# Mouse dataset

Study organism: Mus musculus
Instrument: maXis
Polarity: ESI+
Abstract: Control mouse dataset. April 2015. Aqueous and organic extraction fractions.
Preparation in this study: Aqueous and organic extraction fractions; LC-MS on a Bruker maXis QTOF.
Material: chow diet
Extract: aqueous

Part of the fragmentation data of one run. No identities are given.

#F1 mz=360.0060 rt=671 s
Masse 169.127 Int. 88 | Masse 175.037 Int. 88 | Masse 189.898 Int. 95 | Masse 202.169 Int. 86 | Masse 210.889 Int. 94 | Masse 220.035 Int. 100 | Masse 240.908 Int. 91 | Masse 253.077 Int. 97 | Masse 255.308 Int. 113 | Masse 290.210 Int. 109 | Masse 309.160 Int. 91 | Masse 319.194 Int. 805 | Masse 320.199 Int. 125 | Masse 335.186 Int. 113 | Masse 337.205 Int. 999 | Masse 338.208 Int. 345 | Masse 339.221 Int. 100 | Masse 355.215 Int. 104

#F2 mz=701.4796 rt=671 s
Masse 135.005 Int. 74 | Masse 145.048 Int. 72 | Masse 175.116 Int. 74 | Masse 184.075 Int. 75 | Masse 261.154 Int. 72 | Masse 387.226 Int. 106 | Masse 463.481 Int. 70 | Masse 467.487 Int. 78 | Masse 487.047 Int. 78 | Masse 539.829 Int. 72 | Masse 562.596 Int. 71 | Masse 568.958 Int. 70 | Masse 592.190 Int. 74 | Masse 615.364 Int. 75 | Masse 666.659 Int. 79 | Masse 699.450 Int. 140 | Masse 699.979 Int. 70 | Masse 701.479 Int. 999

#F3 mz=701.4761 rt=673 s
Masse 158.093 Int. 66 | Masse 176.021 Int. 61 | Masse 184.071 Int. 100 | Masse 345.055 Int. 63 | Masse 370.200 Int. 61 | Masse 427.152 Int. 68 | Masse 468.063 Int. 60 | Masse 482.197 Int. 58 | Masse 492.941 Int. 74 | Masse 512.525 Int. 61 | Masse 519.161 Int. 81 | Masse 557.326 Int. 65 | Masse 635.060 Int. 61 | Masse 644.012 Int. 87 | Masse 690.893 Int. 69 | Masse 699.475 Int. 66 | Masse 699.943 Int. 91 | Masse 701.474 Int. 999

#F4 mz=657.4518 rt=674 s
Masse 115.883 Int. 93 | Masse 165.001 Int. 95 | Masse 184.075 Int. 108 | Masse 195.042 Int. 96 | Masse 239.067 Int. 104 | Masse 319.190 Int. 165 | Masse 359.416 Int. 100 | Masse 420.959 Int. 93 | Masse 443.897 Int. 95 | Masse 454.357 Int. 104 | Masse 471.173 Int. 101 | Masse 541.730 Int. 120 | Masse 547.656 Int. 96 | Masse 555.636 Int. 104 | Masse 623.040 Int. 103 | Masse 655.433 Int. 223 | Masse 655.935 Int. 114 | Masse 657.454 Int. 999

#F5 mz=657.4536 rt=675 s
Masse 197.135 Int. 81 | Masse 276.906 Int. 77 | Masse 319.201 Int. 78 | Masse 320.965 Int. 91 | Masse 351.055 Int. 82 | Masse 375.196 Int. 98 | Masse 429.116 Int. 78 | Masse 438.863 Int. 101 | Masse 466.992 Int. 98 | Masse 502.304 Int. 81 | Masse 510.734 Int. 81 | Masse 512.579 Int. 90 | Masse 582.827 Int. 87 | Masse 612.691 Int. 85 | Masse 622.042 Int. 82 | Masse 655.435 Int. 201 | Masse 655.930 Int. 81 | Masse 657.453 Int. 999

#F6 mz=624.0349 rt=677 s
Masse 269.935 Int. 12 | Masse 329.960 Int. 12 | Masse 331.953 Int. 18 | Masse 351.959 Int. 23 | Masse 393.970 Int. 36 | Masse 395.963 Int. 15 | Masse 413.978 Int. 21 | Masse 415.977 Int. 17 | Masse 455.987 Int. 33 | Masse 457.984 Int. 16 | Masse 475.997 Int. 37 | Masse 477.990 Int. 63 | Masse 540.005 Int. 168 | Masse 541.012 Int. 28 | Masse 542.008 Int. 12 | Masse 558.016 Int. 55 | Masse 622.029 Int. 999 | Masse 624.035 Int. 27

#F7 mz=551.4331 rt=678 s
Masse 93.073 Int. 184 | Masse 119.088 Int. 184 | Masse 173.071 Int. 155 | Masse 286.223 Int. 174 | Masse 291.021 Int. 196 | Masse 295.193 Int. 815 | Masse 296.193 Int. 256 | Masse 301.164 Int. 155 | Masse 313.205 Int. 999 | Masse 331.217 Int. 948 | Masse 331.276 Int. 155 | Masse 332.222 Int. 165 | Masse 349.227 Int. 157 | Masse 404.336 Int. 165 | Masse 404.828 Int. 167 | Masse 421.817 Int. 189 | Masse 424.790 Int. 184 | Masse 466.167 Int. 157

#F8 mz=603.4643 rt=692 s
Masse 158.070 Int. 19 | Masse 246.006 Int. 18 | Masse 292.139 Int. 20 | Masse 318.190 Int. 19 | Masse 319.190 Int. 28 | Masse 321.208 Int. 585 | Masse 322.212 Int. 130 | Masse 337.198 Int. 35 | Masse 339.220 Int. 999 | Masse 340.224 Int. 280 | Masse 341.218 Int. 44 | Masse 342.208 Int. 17 | Masse 344.933 Int. 21 | Masse 357.229 Int. 265 | Masse 358.233 Int. 74 | Masse 360.252 Int. 18 | Masse 410.236 Int. 18 | Masse 431.279 Int. 18

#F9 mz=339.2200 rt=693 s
Masse 115.975 Int. 119 | Masse 143.028 Int. 119 | Masse 155.082 Int. 110 | Masse 156.977 Int. 110 | Masse 174.993 Int. 116 | Masse 178.999 Int. 125 | Masse 182.055 Int. 127 | Masse 182.926 Int. 110 | Masse 187.005 Int. 114 | Masse 195.042 Int. 140 | Masse 197.020 Int. 133 | Masse 209.052 Int. 129 | Masse 225.088 Int. 119 | Masse 248.940 Int. 116 | Masse 254.250 Int. 112 | Masse 266.091 Int. 110 | Masse 321.208 Int. 506 | Masse 339.221 Int. 999

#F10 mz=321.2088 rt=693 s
Masse 91.055 Int. 152 | Masse 97.110 Int. 152 | Masse 97.979 Int. 234 | Masse 107.086 Int. 179 | Masse 109.111 Int. 192 | Masse 111.003 Int. 181 | Masse 121.099 Int. 341 | Masse 135.114 Int. 155 | Masse 137.055 Int. 173 | Masse 149.127 Int. 269 | Masse 172.038 Int. 192 | Masse 181.165 Int. 155 | Masse 191.052 Int. 157 | Masse 223.250 Int. 181 | Masse 229.116 Int. 163 | Masse 233.867 Int. 155 | Masse 317.183 Int. 160 | Masse 321.212 Int. 999

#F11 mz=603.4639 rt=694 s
Masse 168.147 Int. 18 | Masse 205.094 Int. 18 | Masse 319.201 Int. 29 | Masse 320.192 Int. 21 | Masse 321.209 Int. 712 | Masse 322.213 Int. 134 | Masse 323.211 Int. 40 | Masse 337.196 Int. 23 | Masse 339.168 Int. 22 | Masse 339.220 Int. 999 | Masse 339.323 Int. 25 | Masse 340.225 Int. 209 | Masse 341.223 Int. 51 | Masse 345.954 Int. 19 | Masse 357.230 Int. 199 | Masse 358.233 Int. 55 | Masse 359.235 Int. 19 | Masse 603.462 Int. 19

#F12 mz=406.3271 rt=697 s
Masse 168.065 Int. 33 | Masse 170.946 Int. 33 | Masse 305.246 Int. 31 | Masse 314.205 Int. 29 | Masse 321.210 Int. 637 | Masse 322.213 Int. 158 | Masse 325.194 Int. 29 | Masse 327.235 Int. 49 | Masse 331.218 Int. 32 | Masse 335.199 Int. 45 | Masse 339.219 Int. 999 | Masse 340.223 Int. 176 | Masse 357.231 Int. 131 | Masse 358.225 Int. 36 | Masse 358.238 Int. 35 | Masse 360.321 Int. 75 | Masse 361.332 Int. 38 | Masse 406.323 Int. 31

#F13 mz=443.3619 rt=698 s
Masse 107.094 Int. 133 | Masse 149.140 Int. 122 | Masse 156.038 Int. 124 | Masse 162.975 Int. 106 | Masse 205.026 Int. 131 | Masse 293.167 Int. 120 | Masse 321.212 Int. 460 | Masse 322.218 Int. 248 | Masse 337.211 Int. 128 | Masse 339.218 Int. 999 | Masse 340.221 Int. 377 | Masse 341.237 Int. 136 | Masse 344.220 Int. 115 | Masse 357.232 Int. 315 | Masse 377.260 Int. 110 | Masse 387.287 Int. 133 | Masse 407.230 Int. 112 | Masse 441.306 Int. 205

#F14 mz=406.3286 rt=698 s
Masse 121.055 Int. 39 | Masse 133.036 Int. 52 | Masse 181.023 Int. 38 | Masse 215.093 Int. 43 | Masse 223.090 Int. 57 | Masse 289.055 Int. 42 | Masse 299.194 Int. 50 | Masse 321.208 Int. 662 | Masse 321.272 Int. 40 | Masse 322.210 Int. 171 | Masse 323.211 Int. 60 | Masse 339.220 Int. 999 | Masse 340.226 Int. 191 | Masse 357.229 Int. 232 | Masse 358.237 Int. 49 | Masse 360.325 Int. 46 | Masse 361.333 Int. 44 | Masse 406.325 Int. 69

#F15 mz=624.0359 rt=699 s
Masse 289.945 Int. 15 | Masse 329.960 Int. 12 | Masse 331.953 Int. 23 | Masse 349.963 Int. 10 | Masse 351.962 Int. 16 | Masse 373.969 Int. 12 | Masse 393.971 Int. 40 | Masse 413.976 Int. 24 | Masse 415.975 Int. 27 | Masse 455.985 Int. 27 | Masse 457.985 Int. 13 | Masse 475.995 Int. 42 | Masse 477.992 Int. 44 | Masse 540.005 Int. 125 | Masse 541.005 Int. 18 | Masse 558.016 Int. 38 | Masse 622.029 Int. 999 | Masse 624.038 Int. 27

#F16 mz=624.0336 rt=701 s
Masse 125.990 Int. 11 | Masse 290.928 Int. 11 | Masse 291.937 Int. 12 | Masse 331.956 Int. 27 | Masse 351.961 Int. 14 | Masse 393.971 Int. 27 | Masse 413.974 Int. 13 | Masse 415.974 Int. 27 | Masse 416.966 Int. 13 | Masse 455.989 Int. 32 | Masse 457.984 Int. 14 | Masse 475.996 Int. 30 | Masse 477.990 Int. 47 | Masse 540.005 Int. 127 | Masse 541.007 Int. 24 | Masse 558.014 Int. 44 | Masse 622.029 Int. 999 | Masse 624.033 Int. 29

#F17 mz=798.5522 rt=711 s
Masse 97.065 Int. 108 | Masse 115.964 Int. 126 | Masse 184.072 Int. 999 | Masse 314.167 Int. 119 | Masse 457.489 Int. 105 | Masse 470.379 Int. 115 | Masse 475.169 Int. 117 | Masse 544.629 Int. 106 | Masse 550.590 Int. 103 | Masse 555.795 Int. 121 | Masse 576.015 Int. 106 | Masse 577.444 Int. 125 | Masse 602.850 Int. 114 | Masse 619.345 Int. 112 | Masse 619.801 Int. 121 | Masse 638.335 Int. 106 | Masse 645.100 Int. 137 | Masse 795.522 Int. 125

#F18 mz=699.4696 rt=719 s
Masse 184.073 Int. 222 | Masse 278.916 Int. 115 | Masse 308.908 Int. 119 | Masse 337.200 Int. 117 | Masse 372.866 Int. 119 | Masse 445.290 Int. 109 | Masse 451.967 Int. 111 | Masse 471.834 Int. 109 | Masse 499.200 Int. 132 | Masse 501.475 Int. 109 | Masse 514.690 Int. 111 | Masse 544.945 Int. 109 | Masse 577.975 Int. 126 | Masse 583.250 Int. 138 | Masse 636.059 Int. 111 | Masse 654.964 Int. 111 | Masse 679.666 Int. 111 | Masse 699.468 Int. 999

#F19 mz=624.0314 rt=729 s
Masse 125.991 Int. 12 | Masse 289.943 Int. 16 | Masse 291.938 Int. 11 | Masse 331.954 Int. 21 | Masse 351.963 Int. 13 | Masse 393.970 Int. 34 | Masse 394.974 Int. 11 | Masse 413.974 Int. 20 | Masse 415.971 Int. 21 | Masse 455.985 Int. 28 | Masse 475.993 Int. 25 | Masse 477.989 Int. 66 | Masse 540.006 Int. 163 | Masse 541.004 Int. 17 | Masse 558.016 Int. 42 | Masse 622.029 Int. 999 | Masse 624.030 Int. 31

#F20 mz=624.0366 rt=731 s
Masse 287.945 Int. 13 | Masse 289.944 Int. 20 | Masse 291.946 Int. 13 | Masse 331.954 Int. 15 | Masse 351.958 Int. 16 | Masse 353.957 Int. 11 | Masse 393.971 Int. 38 | Masse 413.978 Int. 22 | Masse 415.971 Int. 20 | Masse 455.987 Int. 26 | Masse 457.984 Int. 11 | Masse 475.992 Int. 34 | Masse 477.988 Int. 74 | Masse 540.006 Int. 139 | Masse 541.009 Int. 24 | Masse 558.013 Int. 54 | Masse 622.029 Int. 999 | Masse 624.037 Int. 29

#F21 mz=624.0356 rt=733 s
Masse 274.932 Int. 13 | Masse 289.942 Int. 26 | Masse 331.954 Int. 27 | Masse 333.951 Int. 13 | Masse 351.965 Int. 16 | Masse 393.968 Int. 51 | Masse 394.972 Int. 12 | Masse 413.981 Int. 21 | Masse 415.975 Int. 19 | Masse 455.983 Int. 58 | Masse 457.978 Int. 16 | Masse 475.994 Int. 34 | Masse 477.989 Int. 59 | Masse 540.006 Int. 152 | Masse 541.006 Int. 31 | Masse 558.016 Int. 37 | Masse 622.029 Int. 999 | Masse 624.033 Int. 29

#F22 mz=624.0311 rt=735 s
Masse 291.942 Int. 11 | Masse 331.952 Int. 20 | Masse 393.971 Int. 36 | Masse 413.974 Int. 22 | Masse 414.977 Int. 15 | Masse 415.972 Int. 24 | Masse 455.990 Int. 24 | Masse 475.995 Int. 30 | Masse 477.991 Int. 65 | Masse 540.007 Int. 112 | Masse 541.009 Int. 25 | Masse 558.014 Int. 54 | Masse 559.020 Int. 11 | Masse 622.029 Int. 999 | Masse 624.029 Int. 28

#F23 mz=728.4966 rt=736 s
Masse 99.083 Int. 111 | Masse 126.059 Int. 113 | Masse 184.040 Int. 103 | Masse 184.073 Int. 294 | Masse 215.983 Int. 105 | Masse 231.206 Int. 120 | Masse 265.244 Int. 110 | Masse 285.267 Int. 118 | Masse 308.307 Int. 106 | Masse 316.658 Int. 108 | Masse 342.277 Int. 100 | Masse 469.343 Int. 105 | Masse 494.268 Int. 135 | Masse 534.505 Int. 103 | Masse 540.068 Int. 101 | Masse 584.308 Int. 106 | Masse 671.483 Int. 100 | Masse 728.490 Int. 999

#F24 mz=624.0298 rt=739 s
Masse 289.937 Int. 16 | Masse 290.926 Int. 12 | Masse 331.952 Int. 21 | Masse 351.961 Int. 16 | Masse 353.954 Int. 13 | Masse 373.960 Int. 15 | Masse 393.971 Int. 44 | Masse 413.973 Int. 21 | Masse 415.973 Int. 16 | Masse 455.988 Int. 30 | Masse 457.986 Int. 12 | Masse 475.992 Int. 29 | Masse 477.989 Int. 66 | Masse 540.006 Int. 137 | Masse 541.005 Int. 19 | Masse 558.015 Int. 47 | Masse 622.029 Int. 999 | Masse 624.035 Int. 35

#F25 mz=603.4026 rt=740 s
Masse 166.128 Int. 90 | Masse 231.981 Int. 76 | Masse 234.967 Int. 80 | Masse 271.849 Int. 83 | Masse 308.971 Int. 86 | Masse 328.032 Int. 79 | Masse 333.944 Int. 89 | Masse 363.150 Int. 82 | Masse 373.143 Int. 98 | Masse 383.279 Int. 76 | Masse 395.097 Int. 87 | Masse 450.944 Int. 93 | Masse 465.883 Int. 91 | Masse 478.228 Int. 86 | Masse 582.904 Int. 79 | Masse 601.053 Int. 125 | Masse 601.716 Int. 79 | Masse 603.403 Int. 999

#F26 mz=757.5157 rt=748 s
Masse 125.002 Int. 41 | Masse 139.109 Int. 27 | Masse 146.981 Int. 69 | Masse 164.148 Int. 30 | Masse 184.073 Int. 999 | Masse 185.078 Int. 80 | Masse 188.101 Int. 25 | Masse 206.974 Int. 31 | Masse 339.282 Int. 28 | Masse 344.955 Int. 29 | Masse 398.204 Int. 25 | Masse 402.206 Int. 27 | Masse 417.052 Int. 25 | Masse 478.302 Int. 29 | Masse 551.514 Int. 36 | Masse 567.336 Int. 25 | Masse 697.478 Int. 36 | Masse 757.515 Int. 129

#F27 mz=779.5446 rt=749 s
Masse 146.987 Int. 143 | Masse 184.074 Int. 999 | Masse 185.078 Int. 134 | Masse 227.181 Int. 87 | Masse 243.218 Int. 110 | Masse 366.129 Int. 90 | Masse 378.854 Int. 96 | Masse 455.282 Int. 86 | Masse 515.852 Int. 94 | Masse 600.503 Int. 143 | Masse 613.692 Int. 89 | Masse 637.264 Int. 101 | Masse 651.536 Int. 84 | Masse 723.478 Int. 139 | Masse 743.816 Int. 111 | Masse 759.190 Int. 86 | Masse 776.182 Int. 93 | Masse 777.497 Int. 93

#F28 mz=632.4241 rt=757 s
Masse 117.092 Int. 95 | Masse 122.058 Int. 107 | Masse 177.054 Int. 95 | Masse 228.978 Int. 100 | Masse 284.804 Int. 97 | Masse 332.825 Int. 98 | Masse 338.971 Int. 102 | Masse 339.092 Int. 111 | Masse 352.956 Int. 122 | Masse 402.249 Int. 97 | Masse 489.038 Int. 118 | Masse 550.277 Int. 109 | Masse 570.616 Int. 104 | Masse 598.318 Int. 109 | Masse 610.069 Int. 118 | Masse 611.082 Int. 141 | Masse 629.905 Int. 102 | Masse 632.425 Int. 999

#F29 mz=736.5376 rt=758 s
Masse 102.065 Int. 51 | Masse 115.051 Int. 49 | Masse 121.099 Int. 46 | Masse 184.073 Int. 999 | Masse 185.076 Int. 80 | Masse 235.044 Int. 44 | Masse 238.225 Int. 45 | Masse 313.264 Int. 44 | Masse 396.724 Int. 60 | Masse 455.274 Int. 47 | Masse 568.688 Int. 61 | Masse 646.896 Int. 47 | Masse 679.973 Int. 45 | Masse 708.953 Int. 60 | Masse 732.779 Int. 57 | Masse 734.470 Int. 44 | Masse 734.564 Int. 75 | Masse 736.531 Int. 357

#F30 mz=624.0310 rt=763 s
Masse 269.936 Int. 13 | Masse 289.943 Int. 13 | Masse 331.952 Int. 26 | Masse 351.966 Int. 13 | Masse 393.971 Int. 36 | Masse 395.966 Int. 12 | Masse 413.976 Int. 20 | Masse 415.971 Int. 17 | Masse 455.988 Int. 33 | Masse 457.984 Int. 15 | Masse 475.993 Int. 39 | Masse 477.989 Int. 60 | Masse 540.006 Int. 132 | Masse 541.004 Int. 24 | Masse 558.015 Int. 56 | Masse 559.015 Int. 19 | Masse 622.028 Int. 999 | Masse 624.032 Int. 28
